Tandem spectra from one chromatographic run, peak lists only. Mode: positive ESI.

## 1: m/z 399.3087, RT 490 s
m/z          intensidade
313.207      2.8
331.213      10.2
339.220      13.0
399.310      100.0

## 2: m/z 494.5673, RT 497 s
m/z          intensidade
307.106      9.1
363.173      10.4
494.566      100.0

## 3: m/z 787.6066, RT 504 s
m/z          intensidade
146.982      3.2
184.073      100.0
185.077      5.8
603.535      18.8
604.539      12.3
784.581      3.4
787.605      5.8

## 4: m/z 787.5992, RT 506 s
m/z          intensidade
146.983      2.5
184.074      100.0
185.078      8.0
603.534      21.6
604.539      6.7
605.546      2.6
787.598      7.2

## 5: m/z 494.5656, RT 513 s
m/z          intensidade
492.543      4.0
494.569      100.0

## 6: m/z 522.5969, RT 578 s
m/z          intensidade
520.584      16.4
522.597      100.0

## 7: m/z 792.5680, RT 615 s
m/z          intensidade
184.074      91.6
185.077      12.6
265.251      7.0
339.288      5.1
341.305      5.4
352.286      7.1
605.550      100.0
606.554      47.2
607.554      9.7
789.620      6.4

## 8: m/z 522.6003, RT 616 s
m/z          intensidade
520.583      14.0
522.598      100.0

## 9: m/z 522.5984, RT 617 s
m/z          intensidade
520.584      15.9
522.598      100.0

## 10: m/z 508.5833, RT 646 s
m/z          intensidade
506.563      4.4
508.583      100.0

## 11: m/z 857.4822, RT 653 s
m/z          intensidade
195.088      18.0
196.093      2.8
411.342      3.4
433.327      2.8
517.419      2.8
545.457      2.8
689.571      100.0
690.570      49.1
691.569      11.5
692.568      3.0

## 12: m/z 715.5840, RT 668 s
m/z          intensidade
411.345      9.4
412.349      5.8
433.328      9.3
439.377      5.8
543.435      5.3
551.507      6.5
715.584      100.0

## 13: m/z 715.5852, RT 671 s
m/z          intensidade
411.345      17.0
412.367      5.4
715.588      100.0

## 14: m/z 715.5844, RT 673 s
m/z          intensidade
411.349      33.7
412.351      14.3
433.328      8.0
437.362      5.5
439.375      6.0
487.370      8.5
551.505      10.3
715.584      100.0

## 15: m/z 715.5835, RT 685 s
m/z          intensidade
411.345      12.3
412.346      3.5
437.367      5.7
438.368      3.5
459.339      5.8
577.516      6.4
578.531      4.9
599.506      3.4
600.500      3.5
715.584      100.0

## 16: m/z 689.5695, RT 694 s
m/z          intensidade
411.352      8.1
433.335      6.3
579.534      8.7
601.518      7.8
686.447      9.3
689.566      100.0

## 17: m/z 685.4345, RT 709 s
m/z          intensidade
685.285      1.2
685.435      100.0
685.654      0.6

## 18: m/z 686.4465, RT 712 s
m/z          intensidade
423.763      4.2
481.305      4.1
481.810      5.6
591.374      4.1
671.125      4.7
686.451      100.0

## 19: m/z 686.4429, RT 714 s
m/z          intensidade
423.264      5.2
670.785      10.6
671.112      6.7
686.450      100.0

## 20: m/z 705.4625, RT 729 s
m/z          intensidade
423.257      6.4
690.461      9.9
690.797      4.9
691.142      5.8
703.583      5.1
705.462      100.0

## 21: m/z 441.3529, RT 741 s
m/z          intensidade
135.005      4.4
441.355      100.0

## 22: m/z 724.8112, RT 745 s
m/z          intensidade
338.683      5.9
481.301      6.7
649.409      7.8
685.442      17.3
686.435      6.3
707.445      6.1
709.802      13.6
724.810      100.0

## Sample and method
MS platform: maXis
Run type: blank
Method: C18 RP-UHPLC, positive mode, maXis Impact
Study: GFOP - Food - Plate6 chocolate tea egg
